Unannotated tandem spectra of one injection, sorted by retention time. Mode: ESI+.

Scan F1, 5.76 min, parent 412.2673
# mass/charge|abundance
93.074|53
95.090|59
105.075|52
107.089|87
119.089|999
120.092|55
121.106|59
135.085|213
149.101|60
209.122|64
353.213|78
409.271|115
410.270|103
412.267|897

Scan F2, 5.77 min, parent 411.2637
# mass/charge|abundance
107.089|78
119.089|359
125.101|48
135.085|48
145.107|46
147.121|47
149.102|48
209.122|47
353.215|48
355.275|52
371.226|78
409.238|151
409.271|218
411.264|999

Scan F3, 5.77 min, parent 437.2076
# mass/charge|abundance
125.101|22
135.122|20
180.108|18
201.154|17
227.134|28
303.131|27
351.197|17
369.207|23
371.223|31
375.261|33
434.268|50
435.285|848
437.208|999

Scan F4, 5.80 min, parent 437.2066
# mass/charge|abundance
303.128|28
353.211|26
369.207|32
371.223|34
375.266|19
434.270|54
434.338|24
435.285|915
435.366|21
437.207|999

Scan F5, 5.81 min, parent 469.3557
# mass/charge|abundance
107.088|39
109.105|34
123.085|49
245.076|33
261.119|67
371.224|35
445.241|35
451.347|132
452.344|49
466.300|47
466.386|45
467.308|130
467.366|61
469.356|999

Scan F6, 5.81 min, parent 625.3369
# mass/charge|abundance
125.100|24
211.101|54
227.135|72
437.228|238
438.232|59
476.007|24
478.003|40
540.022|111
558.033|42
622.047|999
622.454|24
623.050|216
623.365|48
625.338|804

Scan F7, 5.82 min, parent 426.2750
# mass/charge|abundance
81.072|44
93.073|51
95.088|70
107.088|48
109.104|44
125.099|44
149.102|50
254.255|169
263.088|46
285.252|999
286.255|210
423.213|79
423.283|96
424.291|71

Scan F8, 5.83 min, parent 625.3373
# mass/charge|abundance
211.100|29
227.136|32
437.228|101
438.229|25
456.003|23
476.008|24
478.005|52
540.021|123
558.032|51
622.046|999
622.453|25
623.051|284
623.370|38
625.338|311

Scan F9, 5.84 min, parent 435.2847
# mass/charge|abundance
107.088|37
109.104|35
119.089|44
125.101|33
131.090|34
133.106|32
151.114|32
247.097|30
351.193|66
369.205|60
432.261|55
432.288|63
433.269|631
435.284|999

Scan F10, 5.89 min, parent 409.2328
# mass/charge|abundance
95.088|90
133.105|95
135.121|154
147.122|96
161.137|121
201.156|162
209.085|560
249.153|119
351.199|100
357.291|217
369.209|109
406.348|166
407.252|505
409.234|999

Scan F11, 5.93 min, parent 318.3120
# mass/charge|abundance
95.090|142
105.038|559
105.074|103
106.040|183
107.090|121
109.105|131
149.065|999
150.069|940
252.279|180
264.277|149
270.288|130
282.290|453
283.297|103
300.298|148

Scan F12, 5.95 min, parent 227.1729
# mass/charge|abundance
77.041|96
95.052|106
95.088|42
97.066|38
105.038|537
106.041|36
107.091|58
109.106|46
123.085|41
160.997|147
179.008|358
197.019|624
215.031|999
216.033|39

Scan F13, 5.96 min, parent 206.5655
# mass/charge|abundance
77.041|133
95.053|143
95.090|34
105.038|999
106.044|36
117.005|42
160.999|179
166.003|38
179.010|467
180.016|33
184.011|38
197.020|716
198.022|61
199.052|42

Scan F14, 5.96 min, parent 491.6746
# mass/charge|abundance
105.037|410
149.066|644
150.069|66
179.009|47
197.020|81
215.031|103
267.064|72
285.076|88
334.110|999
335.113|133
371.095|142
389.106|93
475.125|335
476.128|100

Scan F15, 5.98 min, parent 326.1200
# mass/charge|abundance
77.042|25
95.053|30
105.038|735
106.041|70
135.085|27
149.066|999
150.069|92
181.042|65
199.052|162
207.058|37
225.069|85
269.095|25
303.084|51

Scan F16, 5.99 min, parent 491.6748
# mass/charge|abundance
105.038|425
149.066|660
150.069|68
179.009|51
197.020|79
215.031|105
267.065|75
285.076|87
334.110|999
335.113|138
371.095|145
389.106|93
475.125|344
476.128|98

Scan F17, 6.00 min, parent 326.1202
# mass/charge|abundance
77.042|24
95.052|51
105.038|757
106.041|42
149.066|999
150.071|73
163.030|23
181.042|44
199.053|150
200.055|31
207.058|50
225.071|93
251.090|27
303.082|49

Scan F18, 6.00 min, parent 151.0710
# mass/charge|abundance
77.042|258
78.045|23
95.053|297
96.057|27
105.039|999
106.042|134
149.066|159

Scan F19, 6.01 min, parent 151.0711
# mass/charge|abundance
77.042|266
78.045|23
95.053|293
96.056|26
105.039|999
106.042|142
149.066|167

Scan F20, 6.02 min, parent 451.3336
# mass/charge|abundance
147.123|76
149.066|103
159.123|94
213.171|67
311.270|168
319.256|108
337.266|501
338.269|183
355.277|999
356.281|272
357.288|81
373.289|165
449.271|68
449.303|72

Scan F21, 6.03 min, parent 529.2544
# mass/charge|abundance
105.037|295
149.066|513
150.069|49
215.031|49
267.064|41
285.076|64
334.110|999
335.113|105
371.095|103
389.106|86
475.125|204
476.127|63
493.136|166
494.140|45

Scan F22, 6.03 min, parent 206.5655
# mass/charge|abundance
77.041|175
95.052|158
105.038|984
106.041|64
150.134|221
160.997|250
179.008|475
196.985|50
197.020|999
198.025|102
199.056|44

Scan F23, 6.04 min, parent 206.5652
# mass/charge|abundance
56.969|37
77.042|115
95.052|139
105.038|999
106.046|72
117.003|64
147.992|31
150.133|112
160.998|294
162.004|32
179.009|575
197.020|881
198.022|80
199.051|35

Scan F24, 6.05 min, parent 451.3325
# mass/charge|abundance
105.037|198
125.099|190
149.065|440
201.157|296
227.134|176
280.273|204
311.270|999
312.273|235
334.108|192
337.264|593
355.275|974
356.280|310
449.272|320
449.304|595

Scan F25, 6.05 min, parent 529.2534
# mass/charge|abundance
105.037|408
149.065|844
245.078|129
263.090|204
285.074|145
319.118|194
334.109|999
355.230|150
371.095|151
373.241|288
469.359|147
475.126|281
493.134|180
527.354|175

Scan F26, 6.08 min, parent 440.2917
# mass/charge|abundance
135.122|44
149.065|55
150.134|45
155.017|51
180.108|249
268.272|145
299.269|999
300.273|230
337.218|48
355.229|142
373.240|488
374.242|94
391.252|134
437.301|75

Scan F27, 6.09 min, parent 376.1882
# mass/charge|abundance
95.086|21
105.037|205
109.104|21
149.065|999
150.068|133
267.165|45
355.226|23
373.240|40
374.245|37

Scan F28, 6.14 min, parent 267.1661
# mass/charge|abundance
91.056|51
93.073|45
105.038|102
105.076|63
109.106|54
154.946|53
179.003|48
190.967|45
197.021|156
215.032|160
249.155|358
265.151|88
265.273|278
267.166|999

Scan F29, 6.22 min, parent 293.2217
# mass/charge|abundance
81.035|76
95.052|372
95.090|78
107.089|68
119.090|91
131.089|73
145.106|106
151.118|999
152.119|67
159.125|73
163.118|152
165.135|82
291.203|92
293.221|214

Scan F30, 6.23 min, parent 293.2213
# mass/charge|abundance
81.072|118
95.052|590
95.089|100
109.068|111
135.085|115
145.105|95
149.101|205
151.118|999
163.120|164
215.030|113
223.143|142
249.073|128
291.205|130
293.221|371

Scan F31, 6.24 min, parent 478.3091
# mass/charge|abundance
95.088|96
109.105|180
123.085|94
145.107|115
253.150|198
306.290|249
337.286|999
338.290|286
373.239|118
462.334|127
475.317|431
476.290|158
476.322|274
478.306|228

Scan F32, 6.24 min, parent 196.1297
# mass/charge|abundance
95.053|136
105.043|98
110.979|760
128.989|550
135.049|97
138.975|150
147.002|616
147.038|97
149.053|215
156.987|613
165.013|265
167.064|143
174.998|969
193.008|999

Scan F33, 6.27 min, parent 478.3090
# mass/charge|abundance
109.105|120
167.077|282
253.151|432
306.289|206
333.217|112
337.285|999
338.290|390
403.296|113
462.338|135
475.288|504
475.313|509
476.322|252
476.363|158
478.305|244

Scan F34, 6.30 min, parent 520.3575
# mass/charge|abundance
86.099|42
104.111|256
125.004|69
163.082|46
184.081|999
185.083|72
258.120|27
261.120|23
291.203|32
337.284|34
502.346|58
517.333|176
518.339|87
520.357|291

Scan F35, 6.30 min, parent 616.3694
# mass/charge|abundance
122.064|95
140.076|86
152.077|132
188.099|472
206.110|83
220.045|86
313.285|999
314.290|212
337.117|115
514.312|121
532.322|357
533.325|113
613.381|81
616.372|78

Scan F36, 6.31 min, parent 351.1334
# mass/charge|abundance
95.086|42
105.073|42
119.089|35
165.098|87
247.098|56
249.075|70
259.130|34
263.088|34
311.196|67
329.210|55
333.217|39
349.214|40
349.244|117
351.134|999

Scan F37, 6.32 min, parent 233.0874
# mass/charge|abundance
73.031|102
101.027|999
102.034|43
105.075|47
110.979|85
128.990|87
147.001|122
174.999|93
193.009|60
197.023|76
215.028|123

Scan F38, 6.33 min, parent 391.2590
# mass/charge|abundance
95.091|68
119.052|56
125.101|92
134.102|190
149.065|114
163.080|180
166.129|133
167.076|175
223.201|76
224.209|311
353.208|57
389.245|248
389.281|83
391.262|999

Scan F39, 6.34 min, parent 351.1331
# mass/charge|abundance
107.091|36
150.134|49
151.120|35
165.096|61
247.092|43
259.126|38
262.226|54
277.139|51
311.201|59
329.213|86
333.215|50
349.212|128
349.246|57
351.133|999

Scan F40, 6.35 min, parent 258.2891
# mass/charge|abundance
79.059|74
105.039|149
118.925|52
121.105|53
135.121|52
136.936|58
233.080|46
239.111|43
240.279|259
258.289|999

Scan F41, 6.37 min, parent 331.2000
# mass/charge|abundance
91.057|21
105.037|292
106.041|29
119.053|134
149.065|999
150.070|84
163.082|150
164.084|22
311.197|20
329.211|27
331.202|125

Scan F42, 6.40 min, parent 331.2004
# mass/charge|abundance
105.037|275
149.065|999
150.068|99
163.083|33
209.077|23
311.204|25
329.217|28
331.200|260

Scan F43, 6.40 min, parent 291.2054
# mass/charge|abundance
93.073|133
95.052|112
123.048|218
133.107|86
135.086|87
136.936|108
149.104|91
151.118|157
154.945|99
165.098|999
166.102|144
179.149|166
193.131|582
245.079|87

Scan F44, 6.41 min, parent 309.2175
# mass/charge|abundance
105.037|34
107.089|34
123.049|154
151.116|33
165.098|799
166.100|86
179.114|137
180.119|32
193.129|999
194.134|85
245.201|47
263.209|49
291.205|31
307.324|28

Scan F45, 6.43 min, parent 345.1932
# mass/charge|abundance
95.090|68
105.038|611
109.106|85
121.106|82
149.063|53
163.082|349
163.119|79
164.083|66
209.073|72
215.052|130
233.066|156
263.090|63
289.128|512
345.193|999

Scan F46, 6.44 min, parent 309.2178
# mass/charge|abundance
105.036|37
107.089|30
109.033|31
123.049|29
151.118|29
165.097|999
166.101|85
179.114|115
193.130|180
245.199|38
263.211|40
291.207|48
307.324|33
309.214|33

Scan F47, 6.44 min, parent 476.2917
# mass/charge|abundance
120.970|59
195.011|117
313.286|328
314.289|91
339.303|53
387.165|79
405.176|167
415.238|128
423.188|83
433.249|999
434.252|233
449.214|53
473.308|60
476.292|96

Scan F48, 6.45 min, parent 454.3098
# mass/charge|abundance
85.104|23
95.090|24
98.988|31
155.017|52
173.028|23
239.247|24
282.290|163
283.294|41
313.286|999
314.289|247
315.292|25

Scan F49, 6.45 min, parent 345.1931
# mass/charge|abundance
95.090|38
99.046|31
105.038|408
133.106|51
145.107|36
163.082|294
164.086|40
215.051|111
233.063|212
247.094|30
289.128|439
343.234|48
345.194|999

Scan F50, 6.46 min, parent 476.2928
# mass/charge|abundance
120.971|78
195.010|122
313.286|365
314.288|93
339.302|165
353.279|47
387.166|45
405.177|88
415.235|109
423.188|63
433.249|999
434.253|235
449.217|41
476.293|86

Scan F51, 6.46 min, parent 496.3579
# mass/charge|abundance
86.099|45
104.111|211
125.004|58
184.081|999
185.084|49
258.120|37
313.287|55
478.349|38
493.328|20
496.357|187

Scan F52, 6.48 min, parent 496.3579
# mass/charge|abundance
86.100|49
104.111|244
125.004|73
184.081|999
185.084|71
258.121|30
313.287|49
478.347|42
494.415|22
496.358|208

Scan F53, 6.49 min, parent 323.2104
# mass/charge|abundance
93.072|58
95.089|74
98.987|184
109.009|129
133.104|99
137.005|999
138.007|60
138.984|218
143.114|60
155.017|187
156.996|355
215.028|65
321.218|81
321.248|96

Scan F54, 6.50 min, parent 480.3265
# mass/charge|abundance
83.089|55
95.089|81
97.104|53
109.104|60
121.105|59
149.140|51
308.307|105
339.302|999
340.305|257
477.304|125
477.333|138
478.308|68
478.338|77
480.323|64

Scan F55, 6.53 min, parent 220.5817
# mass/charge|abundance
77.042|65
79.059|37
95.053|111
105.038|649
106.044|80
117.006|79
131.076|54
160.998|151
179.009|459
180.009|51
197.020|999
215.031|820
216.033|91
217.082|40

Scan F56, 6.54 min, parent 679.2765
# mass/charge|abundance
335.201|22
335.233|24
337.118|999
337.247|22
338.121|189
339.124|22
365.150|622
366.153|146

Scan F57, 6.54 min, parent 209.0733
# mass/charge|abundance
77.042|151
95.052|77
105.038|999
117.005|123
135.096|75
149.065|219
151.046|55
155.045|58
160.998|168
179.008|328
181.064|59
197.020|410

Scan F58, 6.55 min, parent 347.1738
# mass/charge|abundance
105.038|999
106.041|404
107.042|85
109.105|126
149.064|140
163.082|359
164.085|401
165.087|229
179.010|97
197.020|121
215.029|297
235.041|119
247.097|87
345.214|177

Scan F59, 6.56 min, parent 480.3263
# mass/charge|abundance
95.089|41
109.105|37
155.016|44
173.028|34
265.263|31
308.307|186
309.310|46
313.284|35
339.302|999
340.305|269
341.309|35
477.303|34
477.332|34
478.334|96

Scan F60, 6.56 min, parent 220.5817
# mass/charge|abundance
77.040|57
95.054|126
105.038|706
117.005|58
150.990|44
160.998|153
179.009|437
180.013|60
197.020|609
199.050|45
199.074|53
215.031|999
216.035|53
217.085|77

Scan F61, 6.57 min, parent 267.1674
# mass/charge|abundance
67.057|37
98.989|46
105.036|42
107.088|46
109.106|61
154.946|56
172.960|101
197.023|73
215.033|98
249.156|217
265.159|40
267.167|999

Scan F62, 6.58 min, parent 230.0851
# mass/charge|abundance
77.042|67
95.053|89
105.038|725
106.040|23
117.005|36
160.997|212
166.001|22
179.008|496
197.020|750
198.022|30
215.031|999
216.034|47

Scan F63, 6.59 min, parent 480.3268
# mass/charge|abundance
95.089|35
98.988|34
109.105|44
155.017|56
265.263|40
308.306|205
309.310|56
313.286|33
339.303|999
340.306|273
341.309|38
477.304|32
477.336|35
478.336|96

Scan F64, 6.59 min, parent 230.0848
# mass/charge|abundance
77.041|95
95.052|86
105.038|683
106.040|38
117.006|41
160.997|187
179.008|360
197.020|733
215.031|999
216.034|49

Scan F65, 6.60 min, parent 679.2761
# mass/charge|abundance
335.231|29
337.118|999
338.121|210
339.123|26
365.150|605
366.153|144
367.156|24
677.448|22

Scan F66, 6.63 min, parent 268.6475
# mass/charge|abundance
93.071|222
95.089|297
97.104|191
107.089|407
109.105|214
121.105|329
136.938|300
149.137|211
190.974|304
204.181|248
215.031|298
228.990|211
249.156|999
263.094|204

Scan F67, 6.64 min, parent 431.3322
# mass/charge|abundance
121.106|110
145.106|82
147.123|132
157.107|207
159.124|147
173.139|101
175.120|120
253.205|760
254.209|147
269.201|189
271.217|999
272.220|222
413.321|194
429.317|79

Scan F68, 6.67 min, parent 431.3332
# mass/charge|abundance
121.106|113
133.107|102
145.108|105
147.123|157
157.108|229
159.124|157
173.140|120
175.119|126
253.206|777
254.209|192
269.201|215
271.217|999
272.220|220
413.322|194

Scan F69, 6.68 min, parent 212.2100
# mass/charge|abundance
94.070|81
105.038|447
106.040|64
114.131|106
124.117|69
138.134|95
149.066|82
152.150|312
160.998|83
179.010|169
194.199|357
197.022|282
203.067|82
212.210|999

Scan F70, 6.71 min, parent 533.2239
# mass/charge|abundance
105.038|924
163.083|999
164.086|117
215.032|129
301.123|276
362.144|780
363.147|105
381.118|152
399.129|461
400.132|105
503.159|871
504.163|277
521.170|273
531.386|100

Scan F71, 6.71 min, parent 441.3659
# mass/charge|abundance
105.038|108
107.091|44
121.105|36
147.124|58
151.120|55
163.083|153
163.119|39
165.099|56
197.021|38
215.034|59
337.221|88
355.232|60
439.306|49
441.368|999

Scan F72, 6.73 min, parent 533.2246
# mass/charge|abundance
105.038|898
163.083|999
164.087|119
215.032|132
301.123|303
362.144|846
363.147|111
381.117|134
399.129|438
400.133|100
503.160|898
504.164|298
521.170|269
522.173|89

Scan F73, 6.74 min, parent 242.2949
# mass/charge|abundance
77.043|46
95.052|65
105.038|825
106.042|51
117.005|61
160.998|147
163.083|48
179.010|379
180.013|47
197.021|787
198.025|72
215.033|999
216.036|83
242.297|61

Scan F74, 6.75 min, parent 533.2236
# mass/charge|abundance
105.038|874
163.083|999
164.086|120
215.033|130
301.123|316
362.144|808
363.147|103
381.118|147
399.129|551
400.132|124
503.160|909
504.163|277
521.170|301
522.174|89

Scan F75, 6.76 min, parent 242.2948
# mass/charge|abundance
77.040|67
95.053|127
98.992|84
105.038|918
106.041|109
160.999|276
163.082|87
179.010|494
197.021|904
198.024|78
215.032|999
216.036|118
233.045|90
242.297|83

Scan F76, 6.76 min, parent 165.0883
# mass/charge|abundance
77.042|213
95.053|291
96.057|22
105.040|999
106.044|93

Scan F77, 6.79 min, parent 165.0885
# mass/charge|abundance
77.042|241
95.053|290
96.056|23
105.040|999
106.043|93
163.081|21

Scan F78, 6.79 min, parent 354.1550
# mass/charge|abundance
77.042|37
105.038|999
106.042|88
121.106|32
163.082|332
164.087|41
197.019|35
215.031|55
303.086|44
319.207|51
337.224|68
351.237|37
352.230|27
352.317|45

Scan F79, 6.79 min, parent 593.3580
# mass/charge|abundance
180.110|357
181.113|48
301.168|999
302.171|182
303.182|85
466.255|37
591.429|31

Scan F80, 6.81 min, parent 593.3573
# mass/charge|abundance
180.110|370
181.113|37
301.168|999
302.171|193
303.183|106
466.253|55
591.430|36

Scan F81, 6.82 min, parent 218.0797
# mass/charge|abundance
95.055|108
105.040|691
139.012|53
160.997|91
169.060|69
179.009|398
181.061|85
189.047|55
197.021|587
199.074|55
215.032|999
216.042|61

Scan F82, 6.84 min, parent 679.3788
# mass/charge|abundance
133.091|37
177.120|23
247.217|26
319.208|22
337.119|294
337.219|117
338.122|58
338.225|22
355.231|30
365.151|999
366.155|230
367.156|26
677.470|65
679.382|72

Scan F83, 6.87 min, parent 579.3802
# mass/charge|abundance
85.105|211
89.063|569
121.070|317
133.092|999
144.084|444
166.099|253
177.120|616
247.217|516
291.246|293
407.222|371
451.250|482
495.277|300
576.348|346
577.355|575

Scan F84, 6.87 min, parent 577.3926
# mass/charge|abundance
89.064|454
121.070|298
133.092|712
144.083|300
177.121|458
247.217|433
291.245|253
331.203|235
365.152|245
407.223|289
451.249|301
495.278|216
575.346|999
575.395|326

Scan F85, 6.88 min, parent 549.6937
# mass/charge|abundance
89.064|553
121.070|298
133.092|792
144.084|281
177.121|427
247.217|405
291.245|239
363.194|186
407.223|403
451.250|453
495.278|268
546.388|191
547.356|810
547.386|999

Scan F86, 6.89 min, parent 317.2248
# mass/charge|abundance
77.043|24
105.039|399
107.093|26
109.105|23
133.108|40
147.123|24
149.067|999
150.072|84
253.123|26
271.136|25
273.148|22
317.224|99

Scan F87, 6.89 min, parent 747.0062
# mass/charge|abundance
89.064|460
121.071|163
133.093|999
144.084|201
165.099|163
166.099|238
177.121|566
221.149|195
247.218|603
291.247|532
407.224|187
451.253|225
495.280|149
746.998|185

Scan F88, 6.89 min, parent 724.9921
# mass/charge|abundance
89.064|438
121.071|208
133.093|999
144.085|298
165.099|187
166.099|293
177.121|592
221.150|213
247.218|643
291.247|605
407.223|203
451.253|224
495.281|179
721.503|213

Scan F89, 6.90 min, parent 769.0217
# mass/charge|abundance
89.064|519
121.071|196
133.093|999
144.085|237
147.088|165
166.099|249
177.121|634
221.150|173
247.218|598
291.247|602
407.225|181
451.252|217
765.532|172
769.014|223

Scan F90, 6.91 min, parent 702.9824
# mass/charge|abundance
89.064|557
121.072|219
133.093|999
144.086|226
147.089|186
165.101|169
166.100|228
177.122|561
221.151|162
247.220|653
291.249|519
365.156|208
407.227|206
451.255|257

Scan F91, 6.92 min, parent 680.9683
# mass/charge|abundance
89.064|558
121.071|268
133.094|999
144.085|262
165.101|189
166.100|203
177.122|565
247.220|690
291.248|509
337.124|259
365.157|585
407.226|228
451.255|267
677.480|230

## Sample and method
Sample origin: Homo sapiens
Acquired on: impact
Material: feces
Method: C18 reverse phase, positive ESI, Bruker Maxis Impact
Extract: methanol-water (1:1)
Clinical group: type 1 diabetes
Study: SEED Grants - - Fecal
Keywords: GNPS, SEED Grants, Metabolomics, Fecal
